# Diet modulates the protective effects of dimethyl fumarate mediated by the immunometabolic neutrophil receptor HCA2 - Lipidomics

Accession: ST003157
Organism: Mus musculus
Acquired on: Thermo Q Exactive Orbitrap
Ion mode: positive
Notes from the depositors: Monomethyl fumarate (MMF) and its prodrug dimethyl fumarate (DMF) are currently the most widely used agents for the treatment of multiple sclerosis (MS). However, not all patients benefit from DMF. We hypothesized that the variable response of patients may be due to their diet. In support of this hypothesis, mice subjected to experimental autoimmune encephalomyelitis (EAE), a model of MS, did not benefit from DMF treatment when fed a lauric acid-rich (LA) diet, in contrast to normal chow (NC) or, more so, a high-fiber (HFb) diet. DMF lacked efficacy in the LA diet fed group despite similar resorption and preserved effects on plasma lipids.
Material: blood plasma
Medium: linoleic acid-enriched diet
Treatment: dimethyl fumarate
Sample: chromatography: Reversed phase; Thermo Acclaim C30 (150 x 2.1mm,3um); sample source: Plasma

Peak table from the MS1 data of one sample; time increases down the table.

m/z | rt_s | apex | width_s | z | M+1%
1600.053 | 449 | 8.4e5 | 14 | 1 | 80
778.028 | 449 | 8.1e5 | 14 | - | -
1651.066 | 449 | 7.4e5 | 28 | - | -
780.457 | 449 | 6.2e5 | 11 | - | -
1192.305 | 449 | 6.1e5 | 14 | 2 | 179
887.512 | 449 | 5.8e5 | 36 | - | -
1453.070 | 449 | 5.1e5 | 17 | 1 | 76
1434.047 | 449 | 4.8e5 | 23 | - | -
1129.784 | 449 | 4.3e5 | 17 | - | -
750.560 | 449 | 3.8e5 | 14 | - | -
860.490 | 449 | 3.7e5 | 11 | - | -
937.527 | 449 | 3.7e5 | 14 | - | -
820.506 | 452 | 9.5e6 | 14 | 1 | 41
1482.047 | 452 | 7.5e6 | 12 | 1 | 99
1460.067 | 452 | 6.8e6 | 12 | 1 | 87
798.562 | 452 | 5.2e6 | 15 | 1 | 57
768.493 | 452 | 3.2e6 | 14 | 1 | 55
429.371 | 452 | 2.1e6 | 17 | 1 | 40
1142.292 | 452 | 1.4e6 | 12 | 2 | 117
837.494 | 452 | 1.2e6 | 20 | 1 | 50
888.491 | 452 | 1.1e6 | 12 | - | -
693.444 | 452 | 1.0e6 | 14 | - | -
1117.283 | 452 | 9.8e5 | 8 | - | -
810.476 | 452 | 7.6e5 | 12 | 1 | 50
445.366 | 452 | 7.2e5 | 44 | - | -
956.480 | 452 | 7.1e5 | 12 | - | -
848.575 | 452 | 6.7e5 | 20 | - | -
834.521 | 452 | 6.6e5 | 21 | - | -
573.487 | 452 | 6.6e5 | 20 | - | -
703.824 | 452 | 6.4e5 | 20 | 3 | 67
789.585 | 452 | 6.0e5 | 12 | - | -
574.490 | 452 | 4.9e5 | 11 | - | -
689.482 | 452 | 4.6e5 | 20 | - | -
810.596 | 452 | 4.3e5 | 42 | - | -
778.592 | 452 | 2.8e5 | 17 | - | -
623.502 | 455 | 6.5e6 | 15 | 1 | 45
900.557 | 455 | 3.2e6 | 12 | 1 | 55
742.536 | 455 | 1.7e6 | 24 | 1 | 33
883.532 | 455 | 1.1e6 | 12 | 1 | 74
1474.839 | 455 | 1.1e6 | 15 | - | -
1024.707 | 455 | 8.8e5 | 20 | 2 | 100
738.644 | 455 | 5.6e5 | 12 | - | -
1508.063 | 458 | 4.9e6 | 12 | 1 | 97
1486.081 | 458 | 3.9e6 | 16 | 1 | 101
1156.305 | 458 | 7.5e5 | 22 | 2 | 98
1002.693 | 458 | 7.0e5 | 25 | 2 | 149
1180.809 | 458 | 6.5e5 | 28 | 2 | 209
1155.296 | 458 | 5.5e5 | 23 | - | -
523.471 | 458 | 4.7e5 | 16 | - | -
1595.080 | 458 | 4.0e5 | 16 | - | -
880.583 | 461 | 1.1e7 | 13 | 1 | 51
721.585 | 461 | 1.1e7 | 13 | 1 | 47
846.522 | 461 | 6.3e6 | 16 | 1 | 44
1534.077 | 461 | 6.1e6 | 21 | 1 | 95
1512.097 | 461 | 5.5e6 | 22 | 1 | 93
1558.078 | 461 | 4.0e6 | 19 | 1 | 107
803.601 | 461 | 2.4e6 | 16 | 1 | 42
824.578 | 461 | 2.1e6 | 19 | 1 | 59
1227.752 | 461 | 2.1e6 | 13 | 1 | 61
1249.738 | 461 | 1.8e6 | 13 | - | -
794.510 | 461 | 1.7e6 | 19 | 1 | 56
743.568 | 461 | 1.7e6 | 13 | - | -
814.534 | 461 | 1.6e6 | 16 | 1 | 65
1445.104 | 461 | 1.6e6 | 10 | - | -
802.590 | 461 | 1.4e6 | 29 | - | -
1168.809 | 461 | 1.2e6 | 13 | 2 | 76
1602.066 | 461 | 1.0e6 | 13 | 1 | 85
649.518 | 461 | 8.7e5 | 16 | - | -
1571.084 | 461 | 6.8e5 | 13 | - | -
1627.070 | 461 | 6.5e5 | 13 | - | -
864.515 | 461 | 6.5e5 | 16 | - | -
767.540 | 461 | 4.7e5 | 16 | - | -
1562.112 | 464 | 1.0e7 | 25 | 1 | 96
1584.094 | 464 | 8.7e6 | 16 | 1 | 112
896.536 | 464 | 6.5e6 | 16 | 1 | 54
1612.129 | 464 | 6.3e6 | 16 | 1 | 109
1634.111 | 464 | 5.9e6 | 16 | 1 | 103
549.487 | 464 | 3.7e6 | 16 | 1 | 43
738.505 | 464 | 2.7e6 | 13 | 1 | 41
788.520 | 464 | 2.1e6 | 13 | - | -
1517.103 | 464 | 1.8e6 | 13 | - | -
1206.323 | 464 | 1.7e6 | 19 | 2 | 129
1495.123 | 464 | 1.2e6 | 13 | - | -
980.682 | 464 | 1.2e6 | 19 | 2 | 122
1652.078 | 464 | 1.1e6 | 19 | 1 | 88
597.485 | 464 | 1.1e6 | 16 | - | -
913.526 | 464 | 9.4e5 | 16 | - | -
814.591 | 464 | 9.3e5 | 10 | 1 | 69
809.514 | 464 | 8.1e5 | 13 | - | -
1544.067 | 464 | 7.7e5 | 13 | 1 | 73
964.522 | 464 | 7.4e5 | 16 | - | -
804.043 | 464 | 7.2e5 | 35 | - | -
1205.317 | 464 | 5.0e5 | 16 | - | -
692.522 | 468 | 5.2e6 | 19 | 1 | 42
734.576 | 468 | 4.9e6 | 13 | 1 | 50
554.513 | 468 | 3.5e6 | 13 | - | -
572.524 | 468 | 2.9e6 | 13 | - | -
844.522 | 468 | 2.7e6 | 16 | 1 | 52
806.507 | 468 | 2.5e6 | 19 | - | -
1608.095 | 468 | 2.3e6 | 22 | 1 | 110
